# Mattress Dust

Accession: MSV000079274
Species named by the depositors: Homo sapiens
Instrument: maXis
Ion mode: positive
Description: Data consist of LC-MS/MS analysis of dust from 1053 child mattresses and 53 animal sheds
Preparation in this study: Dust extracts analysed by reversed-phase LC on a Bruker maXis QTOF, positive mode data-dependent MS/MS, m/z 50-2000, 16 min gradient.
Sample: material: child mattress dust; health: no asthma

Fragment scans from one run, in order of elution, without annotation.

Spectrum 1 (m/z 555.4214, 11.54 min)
> add_peak(250.252, 56)
> add_peak(555.422, 999)

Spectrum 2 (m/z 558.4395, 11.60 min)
> add_peak(555.424, 322)
> add_peak(558.443, 999)

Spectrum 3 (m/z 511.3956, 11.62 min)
> add_peak(511.397, 999)

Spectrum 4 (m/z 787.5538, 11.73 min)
> add_peak(184.072, 130)
> add_peak(787.552, 999)

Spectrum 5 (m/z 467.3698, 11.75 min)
> add_peak(466.529, 32)
> add_peak(467.370, 999)
> add_peak(467.540, 29)

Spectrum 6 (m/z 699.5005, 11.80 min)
> add_peak(262.249, 54)
> add_peak(699.498, 999)

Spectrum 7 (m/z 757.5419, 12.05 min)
> add_peak(227.206, 55)
> add_peak(757.542, 999)

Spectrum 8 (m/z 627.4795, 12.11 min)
> add_peak(625.419, 110)
> add_peak(625.924, 146)
> add_peak(627.480, 999)

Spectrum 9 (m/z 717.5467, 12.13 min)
> add_peak(714.520, 103)
> add_peak(715.525, 48)
> add_peak(717.549, 999)

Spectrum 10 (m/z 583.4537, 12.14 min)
> add_peak(283.266, 50)
> add_peak(583.453, 999)

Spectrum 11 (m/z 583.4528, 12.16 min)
> add_peak(255.230, 61)
> add_peak(283.264, 40)
> add_peak(580.496, 28)
> add_peak(583.452, 999)

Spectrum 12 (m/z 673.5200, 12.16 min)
> add_peak(670.492, 179)
> add_peak(671.500, 96)
> add_peak(673.520, 999)

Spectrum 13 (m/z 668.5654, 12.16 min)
> add_peak(133.086, 992)
> add_peak(177.114, 999)
> add_peak(227.198, 505)
> add_peak(283.263, 683)

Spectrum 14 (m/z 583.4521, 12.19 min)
> add_peak(580.502, 34)
> add_peak(581.389, 54)
> add_peak(581.461, 39)
> add_peak(581.898, 43)
> add_peak(583.451, 999)

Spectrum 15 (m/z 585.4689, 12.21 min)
> add_peak(255.232, 39)
> add_peak(283.258, 29)
> add_peak(583.452, 199)
> add_peak(585.470, 999)

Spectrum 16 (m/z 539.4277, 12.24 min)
> add_peak(538.596, 22)
> add_peak(539.428, 999)

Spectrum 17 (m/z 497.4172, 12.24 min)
> add_peak(270.315, 31)
> add_peak(494.565, 340)
> add_peak(495.567, 286)
> add_peak(497.417, 999)

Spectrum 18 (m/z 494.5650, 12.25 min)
> add_peak(270.316, 60)
> add_peak(494.565, 999)

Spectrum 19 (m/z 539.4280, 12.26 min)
> add_peak(539.428, 999)

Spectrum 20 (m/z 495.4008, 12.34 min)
> add_peak(270.315, 32)
> add_peak(495.400, 999)

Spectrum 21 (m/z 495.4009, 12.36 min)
> add_peak(270.317, 45)
> add_peak(495.401, 999)

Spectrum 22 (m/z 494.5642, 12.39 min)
> add_peak(270.315, 46)
> add_peak(494.565, 999)

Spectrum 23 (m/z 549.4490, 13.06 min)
> add_peak(549.449, 999)

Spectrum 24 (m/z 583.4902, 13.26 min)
> add_peak(581.472, 37)
> add_peak(583.490, 999)

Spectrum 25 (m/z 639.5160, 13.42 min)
> add_peak(283.263, 245)
> add_peak(284.265, 54)
> add_peak(309.278, 35)
> add_peak(311.294, 226)
> add_peak(312.299, 52)
> add_peak(639.517, 999)

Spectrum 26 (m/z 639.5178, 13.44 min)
> add_peak(256.236, 13)
> add_peak(283.263, 125)
> add_peak(284.265, 33)
> add_peak(311.294, 96)
> add_peak(312.299, 40)
> add_peak(639.519, 999)

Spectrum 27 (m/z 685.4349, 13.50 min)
> add_peak(683.539, 44)
> add_peak(685.433, 999)

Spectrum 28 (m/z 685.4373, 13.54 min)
> add_peak(685.437, 999)

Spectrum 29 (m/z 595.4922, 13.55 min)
> add_peak(595.491, 999)

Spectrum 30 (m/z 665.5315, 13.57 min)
> add_peak(309.278, 93)
> add_peak(310.288, 38)
> add_peak(311.293, 125)
> add_peak(439.205, 39)
> add_peak(495.265, 83)
> add_peak(496.269, 69)
> add_peak(551.326, 80)
> add_peak(552.327, 40)
> add_peak(607.386, 47)
> add_peak(665.532, 999)

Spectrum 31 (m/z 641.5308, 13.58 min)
> add_peak(283.261, 126)
> add_peak(284.264, 65)
> add_peak(311.294, 125)
> add_peak(312.295, 44)
> add_peak(638.609, 45)
> add_peak(639.605, 57)
> add_peak(641.532, 999)

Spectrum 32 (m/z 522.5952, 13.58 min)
> add_peak(298.348, 50)
> add_peak(522.596, 999)

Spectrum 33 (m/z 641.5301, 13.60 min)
> add_peak(283.261, 165)
> add_peak(284.263, 44)
> add_peak(311.293, 168)
> add_peak(312.297, 51)
> add_peak(313.301, 17)
> add_peak(638.607, 45)
> add_peak(639.512, 17)
> add_peak(639.603, 18)
> add_peak(641.530, 999)

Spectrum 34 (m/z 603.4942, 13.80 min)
> add_peak(269.246, 106)
> add_peak(603.493, 999)

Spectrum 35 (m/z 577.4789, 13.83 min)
> add_peak(577.478, 999)

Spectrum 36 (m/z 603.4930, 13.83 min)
> add_peak(269.247, 301)
> add_peak(270.249, 42)
> add_peak(603.493, 999)

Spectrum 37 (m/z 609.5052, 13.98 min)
> add_peak(283.263, 44)
> add_peak(607.528, 30)
> add_peak(609.505, 999)
